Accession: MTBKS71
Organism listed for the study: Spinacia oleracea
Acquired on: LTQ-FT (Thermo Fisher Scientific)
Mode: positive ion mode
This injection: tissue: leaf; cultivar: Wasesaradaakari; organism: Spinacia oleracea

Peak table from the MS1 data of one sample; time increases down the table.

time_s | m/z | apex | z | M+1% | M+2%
2357 | 789.807 | 1.5e4 | - | - | -
2357 | 1382.122 | 1.2e4 | - | - | -
2357 | 394.907 | 9.4e3 | - | - | -
2357 | 378.030 | 8.7e3 | - | - | -
2361 | 460.730 | 1.0e4 | - | - | -
2361 | 425.290 | 9.7e3 | - | - | -
2363 | 308.001 | 1.8e4 | - | - | -
2364 | 309.998 | 1.8e4 | - | - | -
2366 | 620.366 | 2.1e4 | 1 | 36 | -
2366 | 1050.065 | 1.4e4 | - | - | -
2368 | 789.775 | 1.3e4 | - | - | -
2368 | 394.895 | 1.2e4 | - | - | -
2368 | 1382.071 | 9.8e3 | - | - | -
2368 | 541.615 | 9.4e3 | - | - | -
2371 | 552.825 | 9.3e3 | - | - | -
2373 | 691.044 | 1.8e4 | - | - | -
2373 | 552.837 | 1.5e4 | - | - | -
2373 | 460.700 | 9.3e3 | - | - | -
2375 | 234.530 | 1.0e4 | - | - | -
2377 | 309.998 | 1.6e4 | - | - | -
2377 | 789.788 | 1.2e4 | - | - | -
2377 | 352.290 | 9.9e3 | 2 | 50 | -
2378 | 236.184 | 2.1e4 | - | - | -
2378 | 425.271 | 1.1e4 | - | - | -
2380 | 789.771 | 1.6e4 | - | - | -
2380 | 502.590 | 1.2e4 | - | - | -
2382 | 614.273 | 1.9e4 | - | - | -
2382 | 552.843 | 1.7e4 | - | - | -
2382 | 1382.061 | 1.3e4 | - | - | -
2382 | 1105.662 | 1.3e4 | - | - | -
2382 | 502.584 | 1.2e4 | - | - | -
2382 | 460.704 | 1.0e4 | - | - | -
2382 | 1469.428 | 9.5e3 | 3 | 266 | -
2382 | 259.161 | 9.3e3 | - | - | -
2382 | 368.566 | 8.8e3 | - | - | -
2383 | 1103.325 | 2.2e4 | 2 | 74 | -
2383 | 1102.321 | 1.6e4 | - | - | -
2383 | 614.264 | 1.5e4 | - | - | -
2383 | 394.889 | 1.0e4 | - | - | -
2383 | 425.264 | 9.3e3 | - | - | -
2383 | 789.759 | 9.1e3 | - | - | -
2385 | 1102.573 | 3.2e4 | 2 | 97 | -
2385 | 172.778 | 1.2e4 | - | - | -
2385 | 1220.898 | 1.0e4 | 1 | 80 | -
2386 | 691.056 | 2.6e4 | - | - | -
2386 | 259.162 | 2.4e4 | 2 | 19 | -
2386 | 1035.645 | 2.4e4 | 1 | 73 | -
2386 | 236.184 | 2.4e4 | - | - | -
2386 | 552.851 | 2.2e4 | - | - | -
2388 | 394.900 | 1.7e4 | - | - | -
2388 | 309.998 | 1.5e4 | - | - | -
2388 | 425.277 | 1.4e4 | - | - | -
2388 | 368.573 | 1.3e4 | - | - | -
2388 | 259.166 | 8.6e3 | - | - | -
2389 | 995.613 | 3.0e4 | 1 | 63 | -
2389 | 239.146 | 1.4e4 | - | - | -
2391 | 955.583 | 1.8e4 | 1 | 58 | -
2391 | 614.312 | 1.4e4 | - | - | -
2391 | 552.869 | 1.3e4 | - | - | -
2391 | 552.884 | 1.2e4 | - | - | -
2391 | 425.290 | 1.2e4 | - | - | -
2391 | 394.912 | 1.0e4 | - | - | -
2391 | 337.274 | 9.9e3 | - | - | -
2392 | 460.716 | 1.4e4 | - | - | -
2392 | 789.803 | 1.4e4 | - | - | -
2392 | 1180.866 | 1.3e4 | - | - | -
2392 | 381.036 | 1.1e4 | - | - | -
2394 | 614.285 | 2.6e4 | - | - | -
2394 | 691.071 | 2.3e4 | - | - | -
2394 | 552.859 | 1.8e4 | - | - | -
2394 | 502.598 | 1.5e4 | - | - | -
2394 | 921.420 | 1.4e4 | - | - | -
2394 | 1105.694 | 1.4e4 | - | - | -
2394 | 1382.100 | 1.3e4 | - | - | -
2395 | 425.284 | 9.4e3 | - | - | -
2395 | 460.723 | 9.0e3 | - | - | -
2397 | 614.275 | 1.6e4 | - | - | -
2397 | 309.998 | 1.6e4 | - | - | -
2397 | 394.903 | 9.4e3 | - | - | -
2398 | 691.087 | 1.6e4 | - | - | -
2400 | 921.412 | 1.3e4 | - | - | -
2400 | 1137.611 | 1.2e4 | 2 | 101 | -
2402 | 1263.668 | 1.6e4 | 1 | 88 | 40
2404 | 493.338 | 3.0e4 | 1 | 28 | -
2404 | 655.373 | 1.7e4 | 1 | 32 | -
2404 | 475.327 | 1.3e4 | - | - | -
2406 | 440.278 | 1.9e4 | - | - | -
2408 | 234.530 | 1.2e4 | - | - | -
2411 | 236.184 | 2.3e4 | - | - | -
2413 | 552.883 | 9.8e3 | - | - | -
2415 | 789.817 | 1.0e4 | - | - | -
2417 | 614.296 | 1.7e4 | - | - | -
2417 | 502.608 | 1.0e4 | - | - | -
2417 | 1382.112 | 9.8e3 | - | - | -
2417 | 394.908 | 9.6e3 | - | - | -
2417 | 794.405 | 8.8e3 | - | - | -
2418 | 308.001 | 2.1e4 | - | - | -
2418 | 309.998 | 1.8e4 | - | - | -
2418 | 234.530 | 1.5e4 | 3 | 41 | -
2420 | 1134.750 | 8.5e3 | - | - | -
2422 | 789.786 | 1.2e4 | - | - | -
2422 | 343.267 | 1.0e4 | - | - | -
2422 | 502.599 | 9.0e3 | - | - | -
2427 | 614.271 | 1.8e4 | - | - | -
2427 | 789.770 | 1.6e4 | - | - | -
2427 | 921.392 | 1.2e4 | - | - | -
2427 | 1105.662 | 1.2e4 | - | - | -
2427 | 425.269 | 1.0e4 | - | - | -
2427 | 460.706 | 1.0e4 | - | - | -
2427 | 394.894 | 1.0e4 | - | - | -
2429 | 541.282 | 2.7e4 | - | - | -
2429 | 691.037 | 1.7e4 | - | - | -
2429 | 552.833 | 1.3e4 | - | - | -
2429 | 502.587 | 1.1e4 | - | - | -
2430 | 691.049 | 2.2e4 | - | - | -
2430 | 239.146 | 1.9e4 | 2 | 25 | -
2430 | 552.843 | 1.8e4 | - | - | -
2430 | 1180.866 | 1.8e4 | 1 | 70 | 32
2432 | 614.261 | 2.2e4 | - | - | -
2432 | 394.888 | 1.6e4 | - | - | -
2432 | 1086.570 | 1.2e4 | 1 | 71 | -
2433 | 1270.691 | 2.5e4 | 1 | 67 | 25
2433 | 309.998 | 1.7e4 | - | - | -
2433 | 159.433 | 1.6e4 | - | - | -
2433 | 439.358 | 1.5e4 | - | - | -
2433 | 1049.061 | 1.1e4 | 2 | 93 | -
2433 | 239.149 | 9.1e3 | - | - | -
2435 | 1159.663 | 2.1e4 | 3 | 165 | -
2435 | 381.036 | 1.2e4 | - | - | -
2435 | 1134.750 | 1.2e4 | - | - | -
2435 | 541.616 | 1.0e4 | - | - | -
2435 | 378.030 | 9.2e3 | - | - | -
2435 | 368.577 | 8.9e3 | - | - | -
2438 | 1105.696 | 1.4e4 | - | - | -
2438 | 921.423 | 1.4e4 | - | - | -
2441 | 599.411 | 2.7e4 | 1 | 47 | -
2441 | 236.184 | 2.5e4 | - | - | -
2441 | 789.785 | 1.6e4 | - | - | -
2443 | 541.617 | 1.2e4 | - | - | -
2445 | 1123.600 | 2.4e4 | 1 | 71 | 20
2445 | 614.282 | 1.8e4 | - | - | -
2445 | 234.530 | 1.6e4 | - | - | -
2445 | 1067.575 | 8.6e3 | 2 | 112 | -
2447 | 353.269 | 2.3e4 | 1 | 27 | -
2447 | 308.001 | 1.9e4 | - | - | -
2447 | 1382.103 | 1.3e4 | - | - | -
2447 | 1046.667 | 9.4e3 | - | - | -
2448 | 614.293 | 2.3e4 | - | - | -
2448 | 691.077 | 2.2e4 | - | - | -
2448 | 309.998 | 2.0e4 | - | - | -
2448 | 552.865 | 1.9e4 | - | - | -
2448 | 789.799 | 1.7e4 | - | - | -
2448 | 394.907 | 1.4e4 | - | - | -
2448 | 502.606 | 1.4e4 | - | - | -
2448 | 460.723 | 1.3e4 | - | - | -
2448 | 425.283 | 1.2e4 | - | - | -
2448 | 368.580 | 9.8e3 | - | - | -
2452 | 746.562 | 1.5e4 | - | - | -
2452 | 352.291 | 1.5e4 | - | - | -
2452 | 394.911 | 1.5e4 | - | - | -
2452 | 460.728 | 1.4e4 | - | - | -
2452 | 502.612 | 1.3e4 | - | - | -
2452 | 425.287 | 1.3e4 | - | - | -
2452 | 368.584 | 9.8e3 | - | - | -
2454 | 691.089 | 1.6e4 | - | - | -
2454 | 614.303 | 1.5e4 | - | - | -
2454 | 552.874 | 1.2e4 | - | - | -
2455 | 811.919 | 2.4e4 | - | - | -
2455 | 378.030 | 9.3e3 | - | - | -
2457 | 614.285 | 1.8e4 | - | - | -
2457 | 552.856 | 1.6e4 | - | - | -
2457 | 1263.667 | 1.5e4 | 1 | 58 | -
2457 | 394.902 | 1.3e4 | - | - | -
2457 | 502.600 | 1.1e4 | - | - | -
2457 | 460.717 | 1.0e4 | - | - | -
2459 | 493.338 | 2.5e4 | 1 | 26 | -
2459 | 637.381 | 1.2e4 | - | - | -
2459 | 677.374 | 1.2e4 | - | - | -
2459 | 706.587 | 1.2e4 | - | - | -
2461 | 308.001 | 1.8e4 | 1 | 21 | -
2461 | 1138.115 | 9.8e3 | - | - | -
2463 | 552.846 | 1.7e4 | - | - | -
2463 | 921.402 | 1.3e4 | - | - | -
2463 | 502.591 | 1.2e4 | - | - | -
2463 | 425.277 | 1.1e4 | - | - | -
2463 | 460.708 | 1.1e4 | - | - | -
2463 | 492.309 | 9.1e3 | - | - | -
2466 | 811.533 | 9.8e3 | - | - | -
2468 | 236.184 | 2.3e4 | - | - | -
2468 | 394.892 | 1.0e4 | - | - | -
2472 | 691.035 | 1.7e4 | - | - | -
2472 | 614.256 | 1.5e4 | - | - | -
2472 | 789.750 | 1.4e4 | - | - | -
2472 | 394.880 | 1.1e4 | - | - | -
2472 | 502.575 | 1.1e4 | - | - | -
2472 | 460.695 | 8.7e3 | - | - | -
2473 | 541.282 | 2.3e4 | - | - | -
2475 | 614.273 | 2.1e4 | - | - | -
2475 | 394.893 | 1.2e4 | - | - | -
2475 | 425.268 | 9.6e3 | - | - | -
